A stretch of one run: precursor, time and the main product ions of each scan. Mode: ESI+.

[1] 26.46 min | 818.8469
800.958:1,605.669:15,552.263:62,551.626:100,533.604:1,268.315:39

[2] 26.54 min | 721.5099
704.928:19,703.718:52,702.710:31,685.713:14,663.449:41,662.564:14,660.977:18,639.279:26,636.607:23,597.524:17,464.563:15,463.416:12,437.296:24,397.473:25,366.392:25,364.424:25,363.320:16,184.044:100

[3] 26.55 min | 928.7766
911.879:8,910.743:100,893.898:4,880.922:3,870.832:5,869.888:4,868.899:4,855.937:4,843.507:3,796.748:6,745.695:3,718.545:4,690.609:18,672.725:4,644.551:5,643.569:10,496.279:5,478.515:5

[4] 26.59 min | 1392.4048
1375.752:9,1374.315:100,1332.303:8,1330.425:28,1310.414:48,1234.071:17,1216.360:11,1163.769:44,1113.212:11,1064.117:4,963.937:28,768.479:10,673.853:26

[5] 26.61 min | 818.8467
800.806:2,605.672:20,552.192:100,551.542:78,533.654:2,268.333:47

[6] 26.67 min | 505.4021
489.141:14,488.420:36,487.578:100,486.714:14,461.696:11,447.281:29,445.221:26,436.967:13,423.037:37,417.250:11,387.175:16,370.849:22,369.026:8,277.202:12,271.184:11,267.206:17,253.089:55,234.280:8

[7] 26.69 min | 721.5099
703.801:45,702.755:80,685.081:18,663.314:51,661.804:86,661.022:20,639.655:12,638.935:20,623.642:30,581.615:20,580.915:12,443.280:12,437.386:17,397.370:13,364.430:31,356.438:26,338.362:35,184.050:100

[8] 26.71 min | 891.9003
873.967:1,767.749:2,606.375:37,605.721:100,338.383:1,268.320:7

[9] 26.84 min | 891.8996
891.901:5,605.601:73,341.354:100,341.293:1,338.307:13,268.301:6

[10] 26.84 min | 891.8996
873.873:1,606.267:65,605.635:100,338.315:1,268.313:8

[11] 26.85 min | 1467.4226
1452.006:11,1449.354:100,1409.541:13,1408.921:17,1336.541:24,1213.718:4,891.716:23,878.004:14,876.442:11,875.469:48,864.865:41,860.506:20,804.465:55,599.360:19,575.657:23

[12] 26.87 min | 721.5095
704.698:24,703.709:33,702.775:27,677.762:10,663.639:13,661.699:12,660.925:18,653.791:10,639.462:12,597.652:11,581.676:12,437.342:15,397.275:18,366.443:10,364.451:11,363.724:13,185.127:13,184.022:100

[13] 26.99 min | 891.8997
891.900:5,605.601:73,341.416:1,341.354:100,338.307:13,268.301:6

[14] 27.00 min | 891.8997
606.372:33,605.750:84,341.690:100

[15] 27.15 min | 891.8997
891.903:3,605.602:72,341.354:100,338.307:16,268.301:7

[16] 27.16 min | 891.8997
606.248:61,605.624:54,341.685:100

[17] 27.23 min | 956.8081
939.030:55,937.902:22,898.922:25,897.904:14,896.991:20,841.915:14,788.746:11,773.722:18,728.634:13,718.711:63,700.763:30,692.617:24,675.633:15,673.744:13,658.664:69,657.606:100,624.667:12,478.524:12

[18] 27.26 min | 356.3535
340.134:35,337.818:64,314.715:96,227.267:100,129.110:19

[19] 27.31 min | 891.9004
891.901:5,605.601:75,341.354:100,341.291:1,338.307:13,268.301:6

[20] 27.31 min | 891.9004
606.173:100,605.553:81,268.296:8

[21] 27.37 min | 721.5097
703.797:46,702.765:54,688.658:14,665.607:16,663.400:35,661.424:22,660.724:26,653.168:19,647.410:14,638.911:34,597.503:18,580.725:19,563.323:16,465.385:21,454.493:20,453.110:17,397.411:27,184.009:100

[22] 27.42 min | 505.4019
496.761:20,488.487:75,487.502:100,486.558:35,463.322:14,462.459:12,461.339:13,447.259:17,446.495:17,445.425:35,437.101:11,431.219:16,421.234:14,417.328:10,387.000:12,379.262:14,329.218:12,253.008:65

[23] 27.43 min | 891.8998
891.901:4,605.602:75,341.417:1,341.354:100,338.307:13,268.301:6

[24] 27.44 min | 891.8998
606.428:27,605.812:90,341.686:100

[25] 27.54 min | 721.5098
703.856:53,702.744:84,666.120:15,663.661:56,661.858:54,660.750:32,639.676:55,634.807:13,597.715:26,581.269:62,578.025:13,577.230:15,570.063:16,437.486:15,397.425:20,382.468:100,185.188:27,184.100:90

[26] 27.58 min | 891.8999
891.901:5,605.602:73,341.354:100,338.307:13,268.301:6

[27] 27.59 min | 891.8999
623.596:1,611.585:1,609.558:2,606.242:63,605.642:52,341.677:100

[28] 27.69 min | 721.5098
703.694:84,702.809:67,687.554:13,684.718:12,663.011:16,661.821:47,660.858:24,647.121:15,639.506:12,635.995:32,635.008:22,465.467:11,463.286:14,435.293:14,415.400:15,397.334:35,185.087:19,184.070:100

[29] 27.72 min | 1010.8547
994.059:8,993.117:30,992.258:35,952.993:24,951.949:30,950.941:47,949.224:7,928.937:12,923.110:13,921.980:8,827.804:11,826.853:8,746.646:100,728.671:22,727.573:9,718.857:7,522.457:8,504.496:35

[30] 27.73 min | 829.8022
570.550:100,524.478:1,523.475:41,299.260:3,272.298:9,254.287:2,225.223:12,207.212:1,149.133:1,137.133:1,135.118:2,125.133:1,123.117:3,121.102:2,111.118:2,109.102:5,97.102:2,95.086:8

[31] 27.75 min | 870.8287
854.005:41,852.868:100,852.074:48,836.754:22,813.039:30,802.738:92,769.774:27,757.429:20,753.751:25,743.131:39,645.529:20,596.014:23,582.409:29,571.501:38,568.765:19,551.437:63,484.564:20,379.364:25

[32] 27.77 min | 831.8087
814.874:7,813.778:3,603.587:1,575.641:1,574.628:1,573.569:1,572.596:74,571.596:100,570.623:32,569.749:2,525.527:18,524.531:21,523.506:9

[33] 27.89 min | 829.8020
812.793:5,601.553:1,600.510:5,599.519:2,575.527:3,574.519:11,573.511:10,572.503:26,571.516:12,570.599:100,569.703:7,552.628:1,550.549:3,546.518:3,545.496:2,544.492:1,524.523:2,523.516:25

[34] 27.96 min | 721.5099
719.698:6,625.304:7,581.565:7,574.998:6,563.825:6,436.181:10,409.985:6,353.238:15,352.234:100,351.230:69,315.867:6,310.922:5,300.845:6,194.137:6,185.078:11,184.074:52,164.089:6,103.122:6

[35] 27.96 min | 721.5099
704.495:2,703.818:7,702.835:3,663.532:2,661.608:3,660.810:2,639.000:1,605.685:2,574.542:1,548.484:1,503.218:1,370.362:2,369.233:1,365.184:2,353.239:11,352.228:92,351.209:100,184.080:9

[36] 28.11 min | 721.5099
704.393:14,703.725:68,702.864:58,691.383:17,663.756:17,661.717:20,639.679:12,597.810:15,594.470:16,539.533:16,469.469:12,464.253:12,436.505:12,397.408:39,353.272:24,352.264:81,351.192:100,184.052:95

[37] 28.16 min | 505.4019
496.811:69,488.537:64,486.992:100,469.560:17,448.477:21,447.292:41,446.481:24,444.892:32,433.391:29,423.086:28,420.080:19,401.676:16,387.365:15,378.079:16,355.249:16,342.249:14,321.012:24,253.051:61

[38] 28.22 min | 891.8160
605.601:75,341.354:100,338.306:12,268.301:6

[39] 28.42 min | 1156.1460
607.607:4,606.604:100,605.601:90,588.594:1,587.591:1,339.310:11,338.307:28,269.305:3,268.301:11

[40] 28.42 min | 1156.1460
1138.256:10,1137.569:1,606.411:40,605.759:100,587.725:2,338.399:15

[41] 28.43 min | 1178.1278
1178.130:100,1160.119:1,840.831:1,131.127:1,131.015:5,130.904:5

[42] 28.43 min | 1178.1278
1162.486:35,1161.423:74,1160.421:100,914.210:14,842.105:24,841.098:86

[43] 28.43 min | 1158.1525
1158.154:3,608.610:1,607.608:24,606.604:100,605.602:70,588.594:1,587.591:1,340.313:2,339.310:13,338.307:25,269.305:4,268.301:10

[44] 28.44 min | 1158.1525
1140.184:7,1139.173:17,607.774:75,606.594:100,605.695:40,588.794:3,587.783:2

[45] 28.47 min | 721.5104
703.907:44,702.963:49,684.666:11,675.659:9,663.503:41,661.652:27,660.834:15,623.508:10,597.561:11,589.520:28,587.728:9,534.395:15,489.695:12,397.354:23,353.306:68,272.222:14,184.990:20,184.138:100

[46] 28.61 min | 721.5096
704.678:14,703.690:79,702.691:43,701.364:32,677.724:17,664.682:19,663.488:15,661.601:43,635.816:11,623.689:14,620.723:11,597.712:20,580.778:13,485.721:15,397.312:22,364.430:13,185.012:26,184.043:100

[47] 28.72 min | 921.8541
904.098:18,862.676:17,837.823:16,679.678:26,665.339:24,657.730:16,653.713:17,639.655:14,637.603:77,635.633:100,603.671:19,593.746:21,587.567:15,581.735:20,555.592:14,397.344:28,371.253:16,341.685:36

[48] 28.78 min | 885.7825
630.570:5,629.565:21,628.582:82,627.592:33,607.651:3,606.588:11,605.615:5,603.558:14,602.569:62,601.579:50,600.583:100,599.613:45,580.609:9,579.623:7,578.580:13,577.593:5,574.539:4,573.578:3

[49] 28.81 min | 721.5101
704.838:14,703.848:80,702.788:79,677.568:36,663.493:20,662.235:20,661.193:37,639.246:23,633.649:31,623.616:36,595.624:20,531.280:15,465.749:24,464.490:34,409.777:23,397.443:100,325.341:20,184.109:79

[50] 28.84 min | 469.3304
451.407:11,450.532:6,439.511:3,425.414:2,411.261:18,409.429:7,408.381:2,395.341:2,387.306:9,381.038:4,370.331:3,369.167:3,351.418:2,329.959:3,329.215:100,321.264:2,203.223:2,171.209:2

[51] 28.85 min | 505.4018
497.326:27,488.430:27,487.518:100,486.535:31,460.860:13,448.220:10,447.343:33,445.467:16,437.190:12,433.510:23,429.353:9,423.189:17,420.122:8,390.842:10,351.402:16,297.246:8,253.192:22,184.829:8

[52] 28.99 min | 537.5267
520.344:8,519.631:18,504.157:5,477.536:5,297.288:47,282.262:6,281.217:100,257.266:5,239.280:12,225.274:35,193.202:5,183.124:11,169.140:16,141.097:20,127.096:17,123.104:9,113.140:12,99.109:13

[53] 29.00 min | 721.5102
703.761:100,702.743:50,692.349:18,677.822:15,663.558:28,662.822:15,661.608:24,660.646:15,653.309:26,639.525:41,636.406:37,580.946:25,575.518:14,464.233:19,397.366:16,293.232:14,255.192:15,183.982:42

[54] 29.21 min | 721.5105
704.660:22,703.795:42,702.976:48,677.679:11,663.513:100,661.315:47,653.295:22,639.369:19,635.651:12,580.693:11,413.164:10,401.392:10,397.368:24,382.250:21,366.388:12,364.217:21,185.036:22,184.044:84

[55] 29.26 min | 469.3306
452.429:4,451.384:9,411.286:13,410.316:1,409.349:4,408.296:3,401.226:1,387.151:16,385.443:2,384.216:5,381.357:1,353.177:1,329.206:100,315.292:2,287.127:2,271.942:1,189.145:2,171.038:3

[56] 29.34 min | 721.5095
703.800:73,663.582:100,661.884:26,661.085:52,636.370:25,619.828:13,601.606:21,597.612:27,594.340:13,579.271:15,576.690:14,443.540:17,437.280:14,397.327:51,357.249:20,329.318:13,185.204:19,184.064:60

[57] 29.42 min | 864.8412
864.836:100,846.855:9,834.884:7,819.994:7,806.809:11,805.973:11,804.892:13,795.928:7,782.704:33,777.252:10,691.408:8,612.199:13,597.847:18,591.557:44,579.732:7,578.698:25,577.774:24,565.711:16

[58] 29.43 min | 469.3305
452.468:4,451.553:10,450.533:5,434.368:2,428.285:3,427.288:2,425.364:2,411.308:17,409.363:4,408.388:2,387.133:12,384.080:3,381.312:2,329.274:100,327.215:2,283.745:2,213.153:3,200.957:3

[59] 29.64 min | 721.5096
712.795:21,703.936:69,702.635:50,677.688:17,663.496:49,661.739:31,661.046:23,653.361:21,649.201:20,647.610:19,639.144:61,636.634:29,591.779:18,581.083:17,493.345:25,437.319:26,397.374:36,184.074:100

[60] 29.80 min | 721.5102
703.805:46,702.782:100,691.325:24,677.694:31,664.073:28,663.402:87,661.749:59,660.969:67,639.560:54,636.406:64,605.216:40,597.647:41,595.483:28,581.462:25,574.606:30,397.406:63,185.124:42,184.170:87

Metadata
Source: Homo sapiens
MS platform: LTQ Orbitrap Velos
Sample: strain: HEK293T; material: cells; treatment: viral protein NSP12 plasmid; time: 48 h
Title: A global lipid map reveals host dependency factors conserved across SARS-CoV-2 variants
